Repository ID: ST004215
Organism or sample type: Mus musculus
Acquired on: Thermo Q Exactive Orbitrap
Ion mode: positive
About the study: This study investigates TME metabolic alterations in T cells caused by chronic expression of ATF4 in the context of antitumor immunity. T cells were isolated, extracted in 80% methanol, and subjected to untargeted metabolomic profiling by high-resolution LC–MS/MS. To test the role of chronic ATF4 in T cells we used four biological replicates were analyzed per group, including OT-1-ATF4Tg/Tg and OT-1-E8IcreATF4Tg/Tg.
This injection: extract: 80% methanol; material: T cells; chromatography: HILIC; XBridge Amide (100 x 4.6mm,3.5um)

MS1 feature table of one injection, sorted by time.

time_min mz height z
11.12 339.0692 8.1e4 -
11.12 118.0820 7.3e4 -
11.12 80.9478 4.7e4 -
11.12 183.1238 3.4e4 -
11.12 186.9952 2.7e4 -
11.12 261.1232 2.3e4 -
11.15 104.9923 2.3e5 -
11.15 166.0802 3.9e4 -
11.15 128.9536 3.5e4 -
11.15 315.0581 3.4e4 -
11.15 132.1151 2.8e4 -
11.15 98.9188 2.3e4 -
11.15 190.0859 2.2e4 -
11.15 269.1070 2.2e4 -
11.15 137.0647 2.0e4 -
11.15 198.1487 1.9e4 -
11.15 227.1024 1.8e4 -
11.15 216.1223 1.8e4 -
11.17 120.9662 4.4e5 -
11.17 60.0639 3.4e4 -
11.17 217.1044 2.9e4 -
11.17 210.1002 2.4e4 -
11.17 325.0425 1.9e4 -
11.17 144.9819 1.7e4 -
11.20 126.1025 3.1e5 1
11.20 144.9272 1.0e5 -
11.20 245.1127 6.8e4 -
11.20 96.0443 4.4e4 -
11.20 245.2332 3.5e4 -
11.20 198.0871 3.3e4 -
11.20 83.0629 3.1e4 -
11.20 152.1180 2.3e4 -
11.20 175.1308 2.2e4 -
11.20 302.0629 1.9e4 -
11.23 132.0969 3.1e5 -
11.23 231.0971 4.3e4 -
11.23 147.0550 2.3e4 -
11.23 194.1020 2.1e4 -
11.23 245.1856 1.9e4 -
11.26 188.1755 1.6e5 -
11.26 434.3118 1.5e5 1
11.26 265.1114 9.8e4 -
11.26 686.0959 7.0e4 -
11.26 589.0432 6.7e4 -
11.26 349.0536 4.6e4 -
11.26 626.9982 2.7e4 -
11.26 724.0517 2.7e4 -
11.26 188.0916 2.3e4 -
11.26 244.1189 1.8e4 -
11.29 129.1386 3.7e5 -
11.29 405.0085 1.1e5 -
11.29 146.1592 7.8e4 -
11.29 703.0723 5.8e4 -
11.29 422.0348 5.1e4 -
11.29 215.2228 4.0e4 -
11.29 415.2178 4.0e4 -
11.29 156.1494 2.5e4 -
11.29 231.2178 2.3e4 -
11.32 605.0172 2.6e5 1
11.32 147.1620 1.2e5 -
11.32 146.1603 6.2e4 -
11.32 75.0634 2.1e4 -
11.32 277.1043 2.0e4 -
11.34 96.9276 4.7e5 -
11.34 174.8862 4.1e5 -
11.34 203.2228 3.7e5 1
11.34 212.8420 2.9e5 -
11.34 213.2070 8.7e4 -
11.34 268.8082 6.1e4 -
11.34 176.8827 5.9e4 -
11.34 214.8403 5.2e4 -
11.37 395.4100 1.5e5 -
11.37 335.0730 1.3e5 -
11.40 156.0419 3.2e5 -
11.43 136.9320 1.4e5 -
11.43 109.9167 9.6e4 -
11.43 266.1512 4.5e4 -
11.43 79.9859 3.4e4 -
11.46 249.9986 2.4e5 -
11.46 642.9724 1.4e5 -
11.46 136.9576 1.2e5 -
11.46 269.9438 1.2e5 -
11.46 152.9350 6.6e4 -
11.46 170.8593 5.8e4 -
11.46 136.9279 5.3e4 -
11.46 79.9979 3.8e4 -
11.46 378.7849 3.1e4 -
11.46 210.9403 3.1e4 -
11.46 307.9884 2.7e4 -
11.48 740.0260 1.2e5 1
11.48 136.9303 8.9e4 -
11.48 164.9349 8.7e4 -
11.48 680.9273 7.0e4 -
11.48 233.0781 5.7e4 -
11.48 325.9096 4.8e4 -
11.48 472.8034 4.3e4 -
11.48 98.0002 4.3e4 -
11.48 536.7643 4.2e4 -
11.48 194.9455 3.8e4 -
11.48 234.8395 3.3e4 -
